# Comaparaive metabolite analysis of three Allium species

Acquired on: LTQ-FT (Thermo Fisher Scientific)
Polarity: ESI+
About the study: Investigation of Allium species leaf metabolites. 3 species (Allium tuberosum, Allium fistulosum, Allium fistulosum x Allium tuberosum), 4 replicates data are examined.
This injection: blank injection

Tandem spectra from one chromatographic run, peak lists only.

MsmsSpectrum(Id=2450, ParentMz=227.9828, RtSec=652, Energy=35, mass=np.array([211.949, 211.198, 210.159, 204.948, 199.981, 192.234, 186.941, 184.078, 182.105, 165.856]), I=np.array([3, 7, 9, 6, 3, 3, 100, 5, 4, 6]))

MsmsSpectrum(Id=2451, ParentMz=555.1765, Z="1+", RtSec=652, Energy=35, mass=np.array([548.706, 543.139, 539.702, 536.920, 534.315, 519.719, 372.084, 371.163, 356.150, 355.057]), I=np.array([13, 11, 19, 17, 11, 24, 100, 41, 19, 9]))

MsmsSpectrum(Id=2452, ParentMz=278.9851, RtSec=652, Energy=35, mass=np.array([262.966, 260.947, 255.731, 252.969, 237.809, 235.113, 221.065, 204.904, 193.119, 149.101]), I=np.array([38, 21, 11, 15, 100, 38, 13, 23, 25, 12]))

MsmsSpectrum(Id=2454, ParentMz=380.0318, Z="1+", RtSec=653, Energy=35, mass=np.array([311.882]), I=np.array([100]))

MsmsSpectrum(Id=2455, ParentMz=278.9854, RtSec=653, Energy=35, mass=np.array([262.936, 261.065, 252.812, 237.920, 237.285, 235.017, 220.975, 204.922, 193.030, 149.162]), I=np.array([45, 22, 11, 100, 15, 42, 14, 38, 23, 13]))

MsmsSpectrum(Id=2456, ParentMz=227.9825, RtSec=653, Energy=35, mass=np.array([210.104, 209.192, 205.083, 200.046, 193.094, 186.937, 166.056, 135.168, 102.028]), I=np.array([5, 8, 2, 3, 3, 100, 3, 3, 3]))

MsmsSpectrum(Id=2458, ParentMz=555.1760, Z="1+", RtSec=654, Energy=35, mass=np.array([540.699, 539.616, 537.512, 536.700, 519.857, 508.869, 408.867, 371.921, 370.892, 355.123]), I=np.array([10, 18, 23, 20, 12, 23, 14, 100, 46, 19]))

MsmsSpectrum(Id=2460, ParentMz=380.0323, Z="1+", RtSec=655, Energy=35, mass=np.array([311.940]), I=np.array([100]))

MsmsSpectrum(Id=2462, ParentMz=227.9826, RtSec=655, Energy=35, mass=np.array([211.057, 210.088, 209.103, 204.974, 200.153, 186.938, 158.159, 144.165, 129.150, 88.001]), I=np.array([8, 10, 9, 8, 5, 100, 6, 6, 4, 9]))

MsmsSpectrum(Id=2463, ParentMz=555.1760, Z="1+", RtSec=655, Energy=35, mass=np.array([542.845, 539.567, 537.266, 526.733, 519.896, 508.804, 408.895, 371.958, 371.074, 356.143]), I=np.array([19, 51, 16, 17, 21, 13, 21, 100, 49, 30]))

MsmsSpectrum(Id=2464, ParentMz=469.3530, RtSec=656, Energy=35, mass=np.array([454.903, 453.987, 452.884, 450.772, 441.936, 427.962, 424.168, 422.869, 394.881, 381.130]), I=np.array([24, 32, 67, 27, 13, 43, 100, 55, 17, 13]))

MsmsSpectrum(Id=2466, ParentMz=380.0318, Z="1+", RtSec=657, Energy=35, mass=np.array([311.872]), I=np.array([100]))

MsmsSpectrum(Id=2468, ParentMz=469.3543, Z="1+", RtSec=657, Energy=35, mass=np.array([454.797, 453.934, 453.075, 451.064, 441.058, 428.024, 424.046, 423.226, 395.924, 380.335]), I=np.array([40, 96, 85, 100, 45, 37, 98, 76, 36, 26]))

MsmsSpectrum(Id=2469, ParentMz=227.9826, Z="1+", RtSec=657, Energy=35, mass=np.array([212.034, 209.942, 209.065, 204.963, 200.017, 187.050, 165.067, 128.051, 95.130, 86.046]), I=np.array([5, 7, 7, 8, 7, 100, 4, 3, 4, 3]))

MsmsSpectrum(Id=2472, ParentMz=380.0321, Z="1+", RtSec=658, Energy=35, mass=np.array([311.887]), I=np.array([100]))

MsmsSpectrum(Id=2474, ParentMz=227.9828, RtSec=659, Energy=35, mass=np.array([218.985, 210.127, 209.266, 204.973, 186.860, 183.803, 167.067, 166.035, 165.005, 97.103]), I=np.array([7, 18, 9, 5, 100, 5, 5, 13, 12, 4]))

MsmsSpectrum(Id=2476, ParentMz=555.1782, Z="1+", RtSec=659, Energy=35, mass=np.array([548.459, 537.651, 536.757, 519.850, 511.202, 468.927, 372.004, 370.908, 356.140, 355.182]), I=np.array([15, 14, 27, 34, 16, 15, 100, 73, 32, 15]))

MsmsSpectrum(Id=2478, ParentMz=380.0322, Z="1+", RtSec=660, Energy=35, mass=np.array([312.003, 311.271]), I=np.array([100, 14]))

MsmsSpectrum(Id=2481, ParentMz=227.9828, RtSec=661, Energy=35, mass=np.array([211.044, 209.984, 208.998, 204.917, 199.905, 186.883, 184.235, 182.105, 166.145, 95.119]), I=np.array([14, 11, 10, 6, 5, 100, 6, 6, 8, 7]))

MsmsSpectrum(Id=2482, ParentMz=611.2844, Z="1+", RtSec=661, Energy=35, mass=np.array([578.201, 450.326, 449.178, 448.154, 437.120, 399.213, 398.226, 397.236, 366.249, 195.079]), I=np.array([32, 27, 100, 38, 14, 21, 99, 43, 13, 12]))

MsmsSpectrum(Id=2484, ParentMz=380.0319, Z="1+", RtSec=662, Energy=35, mass=np.array([311.899]), I=np.array([100]))

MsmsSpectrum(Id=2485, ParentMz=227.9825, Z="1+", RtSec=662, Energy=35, mass=np.array([212.089, 207.834, 206.987, 204.952, 200.130, 193.213, 186.940, 182.145, 172.122, 134.114]), I=np.array([3, 5, 4, 5, 2, 3, 100, 3, 5, 4]))

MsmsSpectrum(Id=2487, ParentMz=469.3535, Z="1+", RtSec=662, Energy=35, mass=np.array([454.882, 453.938, 452.992, 451.348, 441.464, 427.737, 427.041, 424.076, 422.939, 409.250]), I=np.array([72, 100, 77, 33, 63, 30, 23, 94, 36, 22]))

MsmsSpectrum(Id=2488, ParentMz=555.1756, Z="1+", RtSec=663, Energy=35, mass=np.array([543.222, 540.929, 539.763, 536.955, 519.668, 508.742, 408.921, 372.036, 370.965, 356.073]), I=np.array([15, 19, 18, 39, 24, 24, 21, 100, 55, 33]))

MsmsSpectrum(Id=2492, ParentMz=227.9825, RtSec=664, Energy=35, mass=np.array([212.013, 211.044, 210.061, 209.110, 204.984, 200.171, 186.902, 184.052, 143.082, 88.031]), I=np.array([5, 5, 11, 5, 6, 4, 100, 3, 2, 4]))

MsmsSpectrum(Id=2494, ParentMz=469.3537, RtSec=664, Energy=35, mass=np.array([454.975, 454.109, 453.157, 451.238, 432.164, 428.494, 427.716, 426.091, 424.175, 422.872]), I=np.array([28, 74, 70, 45, 23, 18, 43, 31, 100, 74]))

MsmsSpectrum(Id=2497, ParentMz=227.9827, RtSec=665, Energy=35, mass=np.array([210.058, 209.156, 205.154, 200.124, 187.004, 182.075, 166.056, 165.000, 109.113, 102.105]), I=np.array([13, 11, 9, 8, 100, 8, 8, 7, 5, 11]))

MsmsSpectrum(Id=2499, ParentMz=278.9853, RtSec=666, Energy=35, mass=np.array([262.982, 261.060, 253.034, 237.838, 235.076, 232.971, 221.014, 209.090, 205.041, 193.006]), I=np.array([43, 22, 8, 100, 35, 9, 16, 7, 23, 22]))

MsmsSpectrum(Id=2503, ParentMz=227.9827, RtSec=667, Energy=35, mass=np.array([212.061, 210.125, 209.146, 204.922, 199.899, 191.190, 186.952, 184.028, 171.901, 121.120]), I=np.array([5, 9, 9, 9, 6, 6, 100, 5, 5, 4]))

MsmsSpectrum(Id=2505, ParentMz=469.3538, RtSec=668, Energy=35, mass=np.array([455.077, 454.055, 452.839, 450.884, 441.863, 440.732, 427.493, 423.905, 423.046, 395.875]), I=np.array([66, 55, 73, 32, 78, 46, 25, 100, 42, 50]))

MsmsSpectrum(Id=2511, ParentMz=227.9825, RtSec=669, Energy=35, mass=np.array([211.157, 210.055, 209.245, 204.904, 200.075, 191.138, 186.988, 165.127, 144.083, 95.124]), I=np.array([5, 11, 6, 3, 7, 7, 100, 4, 3, 4]))

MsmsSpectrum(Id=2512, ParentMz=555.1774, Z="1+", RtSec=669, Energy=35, mass=np.array([549.618, 539.815, 537.919, 537.010, 519.903, 453.044, 408.847, 372.030, 371.027, 356.119]), I=np.array([10, 14, 10, 36, 11, 11, 31, 100, 39, 26]))

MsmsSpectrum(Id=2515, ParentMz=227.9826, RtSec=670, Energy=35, mass=np.array([212.035, 210.073, 209.238, 205.087, 200.019, 191.182, 187.043, 171.175, 165.155, 128.126]), I=np.array([4, 11, 8, 6, 3, 3, 100, 3, 4, 3]))

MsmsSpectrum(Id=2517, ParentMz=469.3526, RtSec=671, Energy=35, mass=np.array([454.902, 454.033, 453.007, 450.933, 441.773, 427.939, 424.945, 424.176, 422.792, 392.717]), I=np.array([73, 83, 100, 29, 29, 98, 36, 70, 48, 22]))

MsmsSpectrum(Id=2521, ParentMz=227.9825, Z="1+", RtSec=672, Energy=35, mass=np.array([212.039, 211.182, 209.968, 187.027, 185.148, 184.112, 166.044, 135.177, 102.008, 88.119]), I=np.array([3, 6, 19, 100, 4, 4, 6, 5, 6, 9]))

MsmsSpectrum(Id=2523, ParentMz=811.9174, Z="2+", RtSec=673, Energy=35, mass=np.array([1165.593, 793.654, 789.038, 788.371, 737.565, 736.853, 722.807, 680.931, 680.263, 666.290]), I=np.array([15, 10, 10, 16, 33, 100, 12, 16, 48, 10]))

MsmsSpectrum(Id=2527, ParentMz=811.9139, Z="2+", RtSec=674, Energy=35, mass=np.array([1165.605, 1164.617, 793.708, 788.421, 737.530, 736.791, 723.052, 681.154, 680.335, 666.443]), I=np.array([19, 9, 13, 19, 42, 100, 19, 20, 54, 19]))

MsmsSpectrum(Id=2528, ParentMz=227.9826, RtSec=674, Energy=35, mass=np.array([212.168, 211.168, 210.139, 209.188, 204.849, 187.013, 185.227, 184.105, 182.085, 171.064]), I=np.array([5, 8, 8, 8, 4, 100, 3, 4, 5, 3]))

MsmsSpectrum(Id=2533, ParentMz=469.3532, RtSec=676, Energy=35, mass=np.array([454.877, 454.143, 453.129, 451.710, 450.919, 441.685, 427.804, 424.104, 422.803, 396.945]), I=np.array([84, 34, 70, 26, 31, 64, 33, 100, 58, 35]))

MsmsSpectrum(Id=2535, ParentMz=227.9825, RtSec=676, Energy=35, mass=np.array([211.257, 210.264, 209.134, 204.830, 190.006, 186.887, 182.103, 172.089, 166.178, 128.121]), I=np.array([4, 10, 5, 6, 3, 100, 2, 3, 6, 3]))

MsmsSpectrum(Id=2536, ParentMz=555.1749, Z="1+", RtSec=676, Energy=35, mass=np.array([542.191, 539.680, 537.399, 520.104, 518.881, 446.238, 408.826, 371.958, 371.081, 355.941]), I=np.array([17, 19, 16, 26, 13, 13, 33, 100, 58, 33]))

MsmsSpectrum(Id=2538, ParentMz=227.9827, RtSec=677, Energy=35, mass=np.array([210.037, 209.146, 205.047, 200.195, 186.954, 184.040, 172.072, 166.083, 133.047, 88.066]), I=np.array([16, 11, 6, 3, 100, 4, 3, 4, 3, 5]))

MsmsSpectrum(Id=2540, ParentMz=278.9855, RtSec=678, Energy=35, mass=np.array([262.991, 260.921, 252.998, 237.818, 235.012, 233.036, 221.122, 204.917, 193.081, 149.079]), I=np.array([45, 27, 14, 100, 56, 28, 18, 50, 34, 17]))

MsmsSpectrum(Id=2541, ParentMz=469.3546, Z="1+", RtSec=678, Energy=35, mass=np.array([454.970, 454.176, 453.191, 450.785, 428.150, 424.093, 423.008, 413.011, 377.083, 353.121]), I=np.array([56, 67, 91, 51, 95, 100, 60, 37, 41, 37]))

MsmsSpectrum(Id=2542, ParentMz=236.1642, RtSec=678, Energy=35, mass=np.array([221.049, 166.133, 151.086]), I=np.array([4, 100, 10]))

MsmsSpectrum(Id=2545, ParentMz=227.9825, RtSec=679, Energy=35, mass=np.array([210.136, 209.166, 204.855, 199.959, 195.220, 186.920, 183.930, 182.217, 166.179, 158.170]), I=np.array([10, 5, 6, 6, 2, 100, 3, 3, 5, 3]))

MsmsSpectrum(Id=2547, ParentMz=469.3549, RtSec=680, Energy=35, mass=np.array([455.039, 454.091, 453.028, 450.965, 442.044, 441.035, 428.188, 424.080, 395.948, 275.071]), I=np.array([58, 49, 69, 41, 26, 25, 39, 100, 18, 19]))

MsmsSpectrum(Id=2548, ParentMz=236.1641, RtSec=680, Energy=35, mass=np.array([221.122, 166.113, 151.051]), I=np.array([4, 100, 8]))

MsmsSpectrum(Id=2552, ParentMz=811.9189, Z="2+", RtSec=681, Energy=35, mass=np.array([1165.563, 802.211, 789.067, 788.421, 737.551, 736.800, 722.829, 681.022, 680.272, 666.181]), I=np.array([25, 11, 10, 19, 69, 100, 12, 30, 62, 14]))

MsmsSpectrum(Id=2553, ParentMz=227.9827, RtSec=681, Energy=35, mass=np.array([211.143, 210.061, 209.211, 205.045, 200.213, 195.191, 186.994, 171.151, 165.207, 121.110]), I=np.array([4, 11, 4, 4, 4, 4, 100, 4, 5, 3]))

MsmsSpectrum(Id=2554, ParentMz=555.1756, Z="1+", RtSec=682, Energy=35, mass=np.array([539.676, 537.113, 533.318, 527.360, 511.952, 508.618, 408.814, 372.088, 371.032, 356.145]), I=np.array([25, 36, 14, 14, 13, 20, 18, 100, 68, 18]))

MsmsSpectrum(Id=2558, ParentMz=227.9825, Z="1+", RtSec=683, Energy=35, mass=np.array([211.995, 210.018, 204.885, 200.252, 191.166, 187.001, 183.994, 181.931, 102.054, 88.114]), I=np.array([4, 13, 7, 7, 6, 100, 6, 5, 9, 6]))

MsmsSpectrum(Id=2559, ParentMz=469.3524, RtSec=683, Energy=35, mass=np.array([454.976, 453.988, 453.034, 450.869, 433.251, 425.203, 424.040, 422.776, 413.100, 381.124]), I=np.array([55, 73, 49, 45, 23, 19, 100, 23, 14, 22]))

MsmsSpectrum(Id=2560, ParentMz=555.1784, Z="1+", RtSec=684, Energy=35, mass=np.array([542.616, 539.644, 538.383, 537.176, 534.436, 519.603, 508.600, 372.001, 370.983, 356.086]), I=np.array([15, 14, 13, 25, 12, 15, 30, 100, 46, 11]))

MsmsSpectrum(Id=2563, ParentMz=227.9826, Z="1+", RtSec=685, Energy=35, mass=np.array([211.094, 210.139, 205.098, 201.902, 199.191, 186.989, 166.174, 134.991, 116.046, 81.073]), I=np.array([5, 15, 6, 5, 5, 100, 6, 5, 6, 7]))

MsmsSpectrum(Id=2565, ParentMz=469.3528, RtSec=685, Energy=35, mass=np.array([455.060, 453.986, 452.987, 451.968, 450.779, 441.851, 441.059, 427.918, 424.077, 422.845]), I=np.array([71, 64, 100, 32, 29, 40, 37, 46, 58, 96]))

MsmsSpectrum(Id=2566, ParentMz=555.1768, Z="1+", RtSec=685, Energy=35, mass=np.array([539.425, 537.238, 519.944, 508.859, 499.214, 458.498, 408.868, 371.932, 370.901, 356.205]), I=np.array([14, 42, 30, 12, 11, 16, 11, 100, 64, 14]))

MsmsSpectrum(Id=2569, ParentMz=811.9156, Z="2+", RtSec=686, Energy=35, mass=np.array([1165.619, 1164.714, 802.258, 788.563, 737.552, 736.802, 723.269, 681.044, 680.248, 666.454]), I=np.array([18, 11, 9, 28, 45, 100, 15, 23, 49, 18]))

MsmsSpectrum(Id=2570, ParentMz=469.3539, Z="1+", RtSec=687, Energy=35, mass=np.array([457.086, 454.938, 453.937, 453.070, 451.054, 441.728, 427.802, 425.028, 423.931, 422.910]), I=np.array([30, 77, 70, 100, 35, 43, 59, 23, 64, 78]))

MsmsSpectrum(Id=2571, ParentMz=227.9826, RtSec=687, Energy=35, mass=np.array([212.181, 210.129, 209.065, 206.978, 191.169, 187.014, 184.124, 166.206, 165.160, 116.106]), I=np.array([4, 15, 7, 5, 5, 100, 6, 6, 5, 5]))
